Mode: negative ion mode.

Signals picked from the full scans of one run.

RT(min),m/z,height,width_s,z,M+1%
10.80,102.932,3.1e1,26,-,-
10.80,401.787,1.8e1,5,-,-
10.80,208.860,7.1e0,10,-,-
10.82,262.812,2.4e1,9,-,-
10.82,533.695,1.8e1,7,-,-
10.82,316.859,1.7e1,18,-,-
10.82,188.880,1.3e1,17,-,-
10.83,136.888,1.9e1,35,-,-
10.83,317.755,1.4e1,7,-,-
10.83,199.846,1.4e1,12,-,-
10.83,459.784,8.1e0,5,-,-
10.85,302.780,2.4e1,20,-,-
10.85,314.743,1.5e1,9,-,-
10.85,201.884,1.2e1,7,-,-
10.87,176.853,2.9e1,10,-,-
10.87,218.829,1.4e1,7,-,-
10.87,321.740,1.3e1,14,-,-
10.87,641.593,1.2e1,14,-,-
10.88,429.793,2.9e1,12,-,-
10.88,344.851,2.7e1,6,-,-
10.88,190.883,1.8e1,10,-,-
10.88,301.782,1.8e1,10,-,-
10.88,240.861,1.8e1,16,-,-
10.88,566.698,1.3e1,16,-,-
10.88,485.694,1.3e1,8,-,-
10.88,113.926,8.1e0,7,-,-
10.90,208.871,9.1e0,11,-,-
10.90,786.612,9.1e0,8,-,-
10.95,423.237,3.2e1,12,-,-
10.95,146.923,2.0e1,8,-,-
10.97,118.922,1.8e1,10,-,-
10.97,126.902,1.6e1,12,-,-
10.97,175.863,1.3e1,13,-,-
10.99,342.846,2.5e1,13,-,-
10.99,418.783,2.3e1,44,-,-
10.99,390.796,1.9e1,9,-,-
10.99,292.794,1.1e1,6,-,-
10.99,245.815,1.1e1,9,-,-
10.99,402.793,1.0e1,9,-,-
11.00,308.771,1.7e1,9,-,-
11.00,189.848,1.3e1,9,-,-
11.00,562.713,1.3e1,15,-,-
11.00,206.872,1.3e1,10,-,-
11.00,485.266,1.2e1,12,-,-
11.02,306.773,2.3e1,12,-,-
11.02,529.701,2.1e1,8,-,-
11.02,261.815,1.8e1,11,-,-
11.02,186.927,1.2e1,9,-,-
11.02,533.724,1.2e1,9,-,-
11.02,190.918,5.4e0,11,-,-
11.04,176.853,3.0e1,6,-,-
11.04,527.692,1.6e1,5,-,-
11.04,112.984,1.2e1,16,-,-
11.05,117.924,3.0e1,100,-,-
11.05,143.894,3.0e1,48,-,-
11.05,259.817,1.8e1,12,-,-
11.05,430.790,1.6e1,16,-,-
11.05,300.861,1.2e1,8,-,-
11.05,559.646,7.1e0,6,-,-
11.07,318.745,2.6e1,9,-,-
11.07,494.703,1.6e1,5,-,-
11.07,187.878,1.3e1,11,-,-
11.09,216.823,1.6e1,13,-,-
11.10,270.856,3.0e1,6,-,-
11.10,302.781,2.4e1,13,-,-
11.10,319.742,1.7e1,17,-,-
11.10,137.005,1.6e1,10,-,-
11.12,145.891,1.6e1,13,-,-
11.14,390.783,1.3e1,16,-,-
11.16,492.723,1.8e1,6,-,-
11.16,242.861,1.3e1,11,-,-
11.17,529.709,1.6e1,11,-,-
11.19,260.809,2.4e1,11,-,-
11.19,401.793,1.5e1,8,-,-
11.21,340.846,3.1e1,7,-,-
11.21,264.814,2.0e1,9,-,-
11.21,102.947,1.9e1,8,-,-
11.21,442.707,8.1e0,9,-,-
11.22,136.886,1.4e1,6,-,-
11.22,101.928,1.0e1,24,-,-
11.22,494.749,9.6e0,7,-,-
11.22,186.883,8.1e0,12,-,-
11.24,242.810,1.5e1,19,-,-
11.24,138.887,1.2e1,9,-,-
11.24,219.826,6.1e0,10,-,-
11.26,429.791,2.3e1,12,-,-
11.26,542.711,1.3e1,7,-,-
11.26,180.863,7.1e0,8,-,-
11.27,190.878,2.1e1,14,-,-
11.27,217.823,1.2e1,13,-,-
11.29,305.775,2.5e1,6,-,-
11.29,118.922,2.1e1,16,-,-
11.29,259.815,1.9e1,15,-,-
11.29,142.891,1.8e1,24,-,-
11.31,136.888,1.8e1,5,-,-
11.31,245.809,1.6e1,11,-,-
11.33,146.925,1.9e1,6,-,-
11.33,104.926,1.5e1,28,-,-
11.33,271.858,1.1e1,8,-,-
11.33,379.789,9.1e0,9,-,-
